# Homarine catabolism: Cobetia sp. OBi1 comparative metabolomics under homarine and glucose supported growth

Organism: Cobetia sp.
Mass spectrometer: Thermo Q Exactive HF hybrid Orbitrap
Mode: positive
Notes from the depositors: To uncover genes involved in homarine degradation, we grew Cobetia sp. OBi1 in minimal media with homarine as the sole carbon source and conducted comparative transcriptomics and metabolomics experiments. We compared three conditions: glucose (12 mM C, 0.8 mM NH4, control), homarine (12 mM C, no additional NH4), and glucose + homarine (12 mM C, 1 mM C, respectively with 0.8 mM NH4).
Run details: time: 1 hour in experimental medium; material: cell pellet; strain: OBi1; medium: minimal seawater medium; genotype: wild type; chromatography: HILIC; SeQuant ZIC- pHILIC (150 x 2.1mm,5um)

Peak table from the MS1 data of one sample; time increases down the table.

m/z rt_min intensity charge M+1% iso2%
268.105 15.21 2.2e4 - - -
230.085 15.21 8.7e3 - - -
340.084 15.22 1.2e4 - - -
116.127 15.22 9.9e3 - - -
368.099 15.26 5.4e4 - - -
341.104 15.26 4.2e4 - - -
261.121 15.26 1.0e4 - - -
324.078 15.26 9.2e3 - - -
456.884 15.26 8.5e3 - - -
383.400 15.26 8.2e3 - - -
396.395 15.28 1.3e4 - - -
339.265 15.33 1.7e4 - - -
422.037 15.38 8.3e3 - - -
141.074 15.44 5.4e4 - - -
405.010 15.44 3.5e4 - - -
254.148 15.46 8.4e4 1 12 -
603.025 15.46 6.2e4 1 15 -
86.097 15.46 4.0e4 - - -
716.265 15.46 3.6e4 1 33 -
120.056 15.46 2.7e4 - - -
180.088 15.46 2.3e4 - - -
625.007 15.46 2.3e4 - - -
581.042 15.46 1.2e4 - - -
215.140 15.46 8.2e3 - - -
276.130 15.47 2.1e4 - - -
169.134 15.47 1.8e4 - - -
184.145 15.47 1.4e4 - - -
120.081 15.47 8.6e3 - - -
61.062 15.47 8.5e3 - - -
119.040 15.47 7.9e3 - - -
525.184 15.51 5.5e4 1 22 -
106.066 15.51 1.0e4 - - -
124.041 15.56 3.4e4 - - -
547.166 15.56 2.6e4 - - -
187.127 15.65 1.3e4 - - -
120.091 15.65 1.2e4 - - -
206.139 15.65 8.5e3 - - -
523.999 15.66 8.7e3 - - -
205.132 15.68 1.4e4 - - -
141.102 15.72 2.1e4 - - -
248.124 15.72 1.5e4 - - -
162.907 15.72 1.5e4 - - -
169.097 15.72 1.2e4 - - -
142.086 15.72 1.0e4 - - -
346.066 15.72 7.9e3 - - -
75.092 15.74 3.9e4 - - -
179.064 15.74 8.6e3 - - -
248.099 15.75 7.5e4 1 11 -
187.108 15.75 6.3e4 - - -
266.097 15.75 1.3e4 - - -
283.108 15.75 9.8e3 - - -
227.120 15.77 2.4e4 - - -
124.076 15.77 1.8e4 - - -
267.131 15.77 1.6e4 - - -
288.091 15.77 1.4e4 - - -
264.073 15.77 1.3e4 - - -
142.052 15.77 7.8e3 - - -
242.091 15.79 1.6e4 - - -
380.895 15.79 8.7e3 - - -
156.113 15.81 2.2e4 - - -
139.087 15.81 1.7e4 - - -
170.081 15.81 8.7e3 - - -
101.108 15.84 2.3e4 - - -
79.990 15.90 8.2e3 - - -
159.113 15.93 8.3e3 - - -
266.116 16.04 1.1e4 - - -
144.048 16.09 1.2e4 - - -
122.072 16.16 7.4e4 - - -
265.112 16.18 7.8e4 - - -
184.889 16.18 1.1e4 - - -
114.559 16.20 8.0e3 - - -
492.324 16.22 8.2e3 - - -
122.547 16.30 1.1e4 - - -
124.041 16.32 3.2e4 - - -
396.916 16.32 2.0e4 - - -
85.052 16.36 2.4e4 - - -
216.095 16.36 1.5e4 - - -
137.057 16.36 1.4e4 - - -
120.081 16.36 1.1e4 - - -
134.071 16.36 8.2e3 - - -
99.067 16.36 8.1e3 - - -
135.067 16.36 8.0e3 - - -
96.056 16.38 5.2e4 - - -
158.154 16.38 3.5e4 - - -
120.056 16.38 3.3e4 - - -
272.143 16.38 3.2e4 - - -
124.042 16.38 2.8e4 - - -
107.061 16.38 2.7e4 - - -
106.066 16.38 1.5e4 - - -
144.080 16.38 1.3e4 - - -
97.051 16.38 1.2e4 - - -
270.129 16.38 1.2e4 - - -
148.112 16.38 1.1e4 - - -
134.097 16.38 1.0e4 - - -
73.085 16.38 8.3e3 - - -
250.051 16.38 8.1e3 - - -
126.078 16.38 7.8e3 - - -
204.913 16.39 8.8e3 - - -
70.041 16.39 8.5e3 - - -
108.056 16.39 8.1e3 - - -
